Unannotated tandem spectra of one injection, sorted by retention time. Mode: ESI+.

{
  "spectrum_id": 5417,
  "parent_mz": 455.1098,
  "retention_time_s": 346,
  "mz": [120.003,164.029,173.031,270.032,292.006,305.056,305.073,314.070],
  "rel": [6.2,15.3,100.0,2.5,2.5,2.5,2.5,24.1]
}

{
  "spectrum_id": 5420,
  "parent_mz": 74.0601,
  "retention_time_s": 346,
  "mz": [40.006,42.011,42.035,43.019,45.035,53.017,56.051,57.036],
  "rel": [33.3,33.3,33.3,33.3,66.7,33.3,100.0,100.0]
}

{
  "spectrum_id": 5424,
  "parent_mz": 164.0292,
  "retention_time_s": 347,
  "mz": [44.047,57.032,60.076,62.979,85.028,86.026,87.031,104.037,104.091,119.991,120.003],
  "rel": [2.3,2.3,2.3,100.0,4.7,2.3,2.3,2.3,2.3,2.3,7.0]
}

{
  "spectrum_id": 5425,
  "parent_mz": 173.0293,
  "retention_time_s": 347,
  "mz": [173.031],
  "rel": [100.0]
}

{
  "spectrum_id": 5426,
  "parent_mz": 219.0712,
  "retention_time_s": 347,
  "mz": [62.979,84.077],
  "rel": [100.0,50.0]
}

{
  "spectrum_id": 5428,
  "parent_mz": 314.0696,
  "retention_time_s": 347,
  "mz": [164.020,173.034],
  "rel": [4.2,100.0]
}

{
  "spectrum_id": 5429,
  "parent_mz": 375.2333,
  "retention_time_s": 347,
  "mz": [60.052,70.068,86.093,112.089,112.102,115.082,140.078,157.103,173.020,173.033,183.145,208.139,210.151,225.171,242.201,253.161,270.184,270.200,271.174,288.184,288.203,313.213,340.187,357.218,358.185,358.207,358.236],
  "rel": [20.0,60.0,20.0,20.0,20.0,20.0,20.0,100.0,20.0,20.0,40.0,20.0,20.0,99.6,60.0,20.0,60.0,60.0,40.0,20.0,60.0,20.0,20.0,40.0,20.0,80.0,20.0]
}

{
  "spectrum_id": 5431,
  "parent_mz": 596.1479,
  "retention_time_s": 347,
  "mz": [164.025,173.031,250.085,305.055,305.072,314.064,323.043,411.062,411.082,411.110,446.107,453.662,453.701,455.112,461.040,461.067,461.082,463.052,463.076,463.950,477.072,477.094,596.148],
  "rel": [4.5,13.0,2.3,4.5,2.3,12.6,2.3,2.3,4.5,2.3,4.5,2.3,2.3,100.0,2.3,6.8,2.3,2.3,2.3,2.3,2.3,4.5,4.5]
}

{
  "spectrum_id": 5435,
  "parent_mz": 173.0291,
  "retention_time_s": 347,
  "mz": [98.983,173.025],
  "rel": [50.0,100.0]
}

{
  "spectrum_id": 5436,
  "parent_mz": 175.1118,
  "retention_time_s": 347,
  "mz": [60.053,70.065,71.049,112.074,116.072],
  "rel": [2.3,100.0,3.0,4.1,3.0]
}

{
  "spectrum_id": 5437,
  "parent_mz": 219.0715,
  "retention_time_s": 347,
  "mz": [62.982,84.075,162.059,219.073],
  "rel": [50.0,50.0,50.0,100.0]
}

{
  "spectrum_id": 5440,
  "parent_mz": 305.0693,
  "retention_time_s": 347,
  "mz": [62.981,119.998,164.027],
  "rel": [9.3,45.4,100.0]
}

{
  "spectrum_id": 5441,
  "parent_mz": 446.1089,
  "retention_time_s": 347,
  "mz": [120.003,164.027,305.070],
  "rel": [6.9,100.0,20.6]
}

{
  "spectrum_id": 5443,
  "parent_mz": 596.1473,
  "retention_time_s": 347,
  "mz": [142.044,164.027,173.027,173.036,305.055,305.077,314.002,314.072,314.099,369.097,411.085,411.099,433.058,446.101,446.113,453.707,455.112,461.031,461.055,461.076,464.102,477.084],
  "rel": [2.1,6.3,8.4,4.2,4.2,2.1,2.1,27.8,4.2,2.1,8.4,2.1,2.1,6.3,2.1,2.1,100.0,2.1,4.2,4.2,4.2,2.1]
}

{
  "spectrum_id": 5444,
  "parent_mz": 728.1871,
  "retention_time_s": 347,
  "mz": [120.003,164.027,180.007,305.060,305.075,402.100,446.116,455.100,521.099,565.090,587.148,587.199,609.125,609.160,666.079,684.181,697.277,725.941],
  "rel": [2.1,4.3,2.1,8.6,6.4,4.3,100.0,4.3,2.1,2.1,20.5,2.1,8.6,2.1,2.1,2.1,2.1,2.1]
}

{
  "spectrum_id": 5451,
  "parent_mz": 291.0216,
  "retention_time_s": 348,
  "mz": [198.980],
  "rel": [100.0]
}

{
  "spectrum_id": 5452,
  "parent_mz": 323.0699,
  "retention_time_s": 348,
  "mz": [173.029,182.009,230.922,252.091],
  "rel": [100.0,12.6,6.3,6.3]
}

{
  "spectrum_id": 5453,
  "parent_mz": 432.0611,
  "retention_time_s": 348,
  "mz": [102.057,120.005,120.065,164.025,164.925,173.029,176.040,198.978,220.951,273.012,291.034,340.013,340.039,432.056],
  "rel": [3.2,3.2,9.3,27.7,3.2,4.8,3.2,71.3,4.8,4.8,100.0,3.2,3.2,3.2]
}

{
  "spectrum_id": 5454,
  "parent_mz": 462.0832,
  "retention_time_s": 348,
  "mz": [135.979,164.034,164.043,173.033,180.004,185.220,291.029,305.075,321.036,341.009,341.027,400.183,432.187],
  "rel": [8.4,24.4,4.2,8.4,100.0,4.2,8.4,12.6,12.6,8.4,8.4,4.2,21.0]
}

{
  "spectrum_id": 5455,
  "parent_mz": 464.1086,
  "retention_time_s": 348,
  "mz": [129.066,164.022,173.031,180.007,182.000,182.017,214.958,263.135,291.022,306.985,314.052,322.079,322.962,323.071,336.094,464.114],
  "rel": [4.0,8.0,100.0,4.0,8.0,8.0,4.0,4.0,4.0,4.0,4.0,4.0,4.0,35.6,8.0,8.0]
}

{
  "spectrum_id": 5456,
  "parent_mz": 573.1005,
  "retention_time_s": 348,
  "mz": [164.025,173.029,198.980,219.069,220.961,249.050,261.047,261.944,291.022,305.055,305.073,312.985,313.000,317.971,339.997,361.964,362.001,388.037,396.954,432.062,433.064,446.107,454.105,481.015,481.067,529.043,559.031,573.096],
  "rel": [16.7,3.1,15.6,3.1,3.1,3.1,3.1,3.1,68.2,9.3,6.2,3.1,6.2,9.3,12.4,3.1,24.3,3.1,3.1,100.0,3.1,6.2,3.1,3.1,6.2,3.1,6.2,48.9]
}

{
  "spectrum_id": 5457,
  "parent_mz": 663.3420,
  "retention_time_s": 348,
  "mz": [173.031,180.000,291.005,305.073,432.035,462.073,544.074,546.256,559.087,564.272,564.299,603.109,661.257,661.304],
  "rel": [50.0,100.0,50.0,100.0,50.0,50.0,50.0,50.0,50.0,100.0,50.0,50.0,50.0,50.0]
}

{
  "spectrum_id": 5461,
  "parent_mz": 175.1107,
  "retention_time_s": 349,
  "mz": [70.065,112.072,116.066],
  "rel": [100.0,3.6,2.5]
}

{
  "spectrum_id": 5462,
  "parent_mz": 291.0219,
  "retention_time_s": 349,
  "mz": [70.063,124.939,198.976,216.990],
  "rel": [2.5,5.0,100.0,5.0]
}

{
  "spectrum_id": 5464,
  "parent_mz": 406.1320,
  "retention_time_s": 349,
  "mz": [157.955,164.029,179.998,185.036,203.048,203.058,208.052,226.060,244.070,305.090,305.104,328.101,346.093,388.109],
  "rel": [10.6,10.6,10.6,10.6,31.7,10.6,10.6,21.1,21.1,52.9,10.6,10.6,10.6,100.0]
}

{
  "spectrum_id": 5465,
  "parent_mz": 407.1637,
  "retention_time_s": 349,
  "mz": [129.058,151.049,306.089,389.131,407.160],
  "rel": [2.3,100.0,2.3,6.8,11.2]
}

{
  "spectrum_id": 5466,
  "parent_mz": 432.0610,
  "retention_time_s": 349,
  "mz": [120.003,120.062,164.027,173.027,198.976,220.955,273.009,290.129,291.017,313.057,340.000,432.065],
  "rel": [5.7,5.7,30.5,2.9,94.5,4.3,4.3,2.9,100.0,2.9,2.9,5.7]
}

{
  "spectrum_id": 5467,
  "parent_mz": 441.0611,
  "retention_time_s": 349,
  "mz": [164.024,164.932,173.031,198.976,220.953,238.958,250.981,273.005,278.006,291.017,291.029,349.011,349.038,354.176,377.145,423.196,441.064],
  "rel": [5.4,5.4,100.0,28.6,8.0,2.7,2.7,2.7,2.7,35.8,13.3,5.4,2.7,8.0,2.7,2.7,5.4]
}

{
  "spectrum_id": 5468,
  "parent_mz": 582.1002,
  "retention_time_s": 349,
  "mz": [173.025,180.004,180.017,198.964,198.986,219.067,291.029,305.077,312.997,314.067,314.089,317.959,326.221,349.006,349.051,361.972,362.001,362.009,370.975,370.994,432.056,441.070,451.220,463.067,471.045,490.028,490.047,538.054],
  "rel": [27.4,11.0,5.5,5.5,16.5,5.5,32.0,5.5,5.5,22.0,5.5,5.5,5.5,16.5,5.5,5.5,11.0,5.5,11.0,22.0,22.0,100.0,5.5,5.5,5.5,5.5,16.5,5.5]
}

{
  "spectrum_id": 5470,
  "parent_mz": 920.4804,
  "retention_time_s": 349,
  "mz": [164.024,179.998,446.107,446.128,714.120,917.533,917.618,920.485],
  "rel": [0.8,0.8,0.8,0.8,0.8,0.8,1.6,100.0]
}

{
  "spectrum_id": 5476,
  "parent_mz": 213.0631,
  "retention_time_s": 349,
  "mz": [70.062],
  "rel": [100.0]
}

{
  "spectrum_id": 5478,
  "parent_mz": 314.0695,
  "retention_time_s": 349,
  "mz": [120.003,164.027,173.031,195.006],
  "rel": [6.1,6.1,100.0,3.0]
}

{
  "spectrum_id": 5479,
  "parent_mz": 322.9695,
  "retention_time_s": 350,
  "mz": [98.983,173.029,181.977,182.008,189.035,230.918,270.136],
  "rel": [10.2,100.0,10.2,10.2,10.2,20.4,10.2]
}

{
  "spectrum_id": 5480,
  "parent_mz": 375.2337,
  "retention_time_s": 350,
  "mz": [60.056,70.063,83.058,86.092,112.087,115.079,129.066,157.101,157.119,158.094,183.147,183.164,211.142,225.165,242.197,242.210,253.161,270.184,270.198,271.164,288.179,288.196,357.213,357.229,358.188],
  "rel": [25.0,75.0,25.0,25.0,50.0,25.0,50.0,25.0,25.0,50.0,50.0,25.0,50.0,100.0,75.0,50.0,25.0,50.0,50.0,50.0,25.0,50.0,25.0,25.0,50.0]
}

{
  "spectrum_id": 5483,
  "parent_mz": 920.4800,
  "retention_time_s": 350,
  "mz": [164.027,446.092,446.116,821.382,821.427,902.518,917.529,917.618,917.661,920.490],
  "rel": [0.6,0.6,0.6,0.6,0.6,0.6,1.2,1.8,0.6,100.0]
}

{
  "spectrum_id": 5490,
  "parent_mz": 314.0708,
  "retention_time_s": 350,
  "mz": [70.066,164.029,164.038,173.027],
  "rel": [3.3,9.8,3.3,100.0]
}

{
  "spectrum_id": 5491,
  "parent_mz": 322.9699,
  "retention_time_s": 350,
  "mz": [98.983,173.033,189.032,230.930],
  "rel": [11.5,100.0,11.5,11.5]
}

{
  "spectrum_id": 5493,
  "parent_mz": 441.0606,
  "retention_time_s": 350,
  "mz": [173.031,173.059,175.921,198.976,220.949,273.021,291.015,291.039,300.059,349.022,422.107],
  "rel": [100.0,5.4,5.4,21.8,5.4,5.4,57.7,5.4,5.4,10.9,5.4]
}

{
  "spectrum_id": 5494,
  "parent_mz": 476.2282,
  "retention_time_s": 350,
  "mz": [101.068,104.055,112.084,146.072,147.120,158.089,164.031,171.094,173.023,174.060,175.117,197.091,226.121,252.106,268.135,269.118,274.113,286.138,302.107,335.084,417.199,445.184,446.199,458.208,476.234],
  "rel": [14.4,4.8,4.8,9.6,4.8,4.8,26.3,4.8,4.8,9.6,19.2,4.8,4.8,4.8,9.6,14.4,4.8,19.2,4.8,4.8,9.6,4.8,4.8,9.6,100.0]
}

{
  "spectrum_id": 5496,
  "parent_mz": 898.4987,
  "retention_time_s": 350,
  "mz": [164.033,219.075,354.176,408.232,446.125,522.264,524.270,593.297,611.301,611.326,641.354,641.400,692.336,692.369,692.410,710.332,710.373,740.422,763.360,763.383,763.403,781.422,781.453,862.455,880.508,895.667,895.726,898.487],
  "rel": [0.7,0.7,0.7,0.7,1.5,1.5,1.5,1.5,2.9,1.5,5.4,2.2,2.2,2.2,2.9,1.4,6.4,2.2,1.5,2.2,2.9,3.9,2.2,1.5,1.5,1.5,1.5,100.0]
}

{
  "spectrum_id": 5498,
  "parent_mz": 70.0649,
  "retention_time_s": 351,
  "mz": [70.068],
  "rel": [100.0]
}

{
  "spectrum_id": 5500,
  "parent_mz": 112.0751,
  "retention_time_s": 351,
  "mz": [95.054],
  "rel": [100.0]
}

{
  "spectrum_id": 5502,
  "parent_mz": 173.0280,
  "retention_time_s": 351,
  "mz": [70.057],
  "rel": [100.0]
}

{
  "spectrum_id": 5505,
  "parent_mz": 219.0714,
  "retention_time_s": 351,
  "mz": [62.984,70.066,84.083,219.069],
  "rel": [100.0,50.0,100.0,50.0]
}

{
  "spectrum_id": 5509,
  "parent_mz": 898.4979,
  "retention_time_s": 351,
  "mz": [164.023,179.994,354.173,453.243,473.246,524.267,540.285,593.283,593.310,593.324,611.287,611.322,641.386,692.339,692.365,692.406,710.381,710.407,710.444,740.453,763.371,763.406,781.390,781.430,880.479,880.516,895.667,898.495],
  "rel": [0.7,0.7,1.4,1.4,0.7,0.7,0.7,1.4,1.4,0.7,0.7,2.9,4.0,1.4,2.1,2.1,8.8,3.5,1.4,1.4,1.4,1.4,5.7,3.5,1.4,1.4,1.4,100.0]
}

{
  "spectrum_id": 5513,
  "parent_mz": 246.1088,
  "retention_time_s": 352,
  "mz": [83.050,96.058,97.044,120.009,124.048,164.027,164.079,175.090,182.068,182.091,200.085,200.097,246.105],
  "rel": [33.3,33.3,33.3,66.7,100.0,33.3,66.7,33.3,66.7,66.7,33.3,100.0,100.0]
}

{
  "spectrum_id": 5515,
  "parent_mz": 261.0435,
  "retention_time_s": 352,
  "mz": [56.048,62.981,84.044,86.099,120.000,130.048,132.066,132.100,142.049,152.090,164.031,197.121],
  "rel": [8.5,25.5,66.2,42.5,100.0,17.0,8.5,25.5,17.0,8.5,55.5,8.5]
}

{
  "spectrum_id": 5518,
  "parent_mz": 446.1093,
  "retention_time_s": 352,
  "mz": [120.003,164.027,305.077,446.115],
  "rel": [11.3,100.0,18.2,2.3]
}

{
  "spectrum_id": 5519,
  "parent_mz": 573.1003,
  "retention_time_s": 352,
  "mz": [164.031,198.974,261.035,291.012,305.053,305.070,305.085,361.988,362.009,388.048,432.056,432.097,432.149,481.061,571.331,573.099],
  "rel": [31.9,15.9,8.0,51.6,8.0,15.9,8.0,15.9,15.9,8.0,100.0,23.7,15.9,15.9,8.0,31.9]
}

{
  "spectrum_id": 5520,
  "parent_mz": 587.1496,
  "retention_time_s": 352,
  "mz": [164.027,305.070,327.048,402.080,444.728,446.107,468.063,468.088,587.148],
  "rel": [21.8,50.5,2.9,4.3,2.9,100.0,2.9,2.9,5.8]
}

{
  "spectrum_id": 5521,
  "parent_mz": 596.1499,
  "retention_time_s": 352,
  "mz": [120.006,164.022,164.034,173.031,173.042,305.072,305.082,314.064,358.058,446.089,446.118,453.698,455.115,455.151,455.199,477.020,477.112],
  "rel": [7.4,14.7,7.4,22.1,7.4,22.1,7.4,22.1,7.4,14.7,7.4,7.4,100.0,14.6,7.4,7.4,7.4]
}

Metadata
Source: Homo sapiens
Mass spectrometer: ABI Sciex 6600 TripleTOF
Study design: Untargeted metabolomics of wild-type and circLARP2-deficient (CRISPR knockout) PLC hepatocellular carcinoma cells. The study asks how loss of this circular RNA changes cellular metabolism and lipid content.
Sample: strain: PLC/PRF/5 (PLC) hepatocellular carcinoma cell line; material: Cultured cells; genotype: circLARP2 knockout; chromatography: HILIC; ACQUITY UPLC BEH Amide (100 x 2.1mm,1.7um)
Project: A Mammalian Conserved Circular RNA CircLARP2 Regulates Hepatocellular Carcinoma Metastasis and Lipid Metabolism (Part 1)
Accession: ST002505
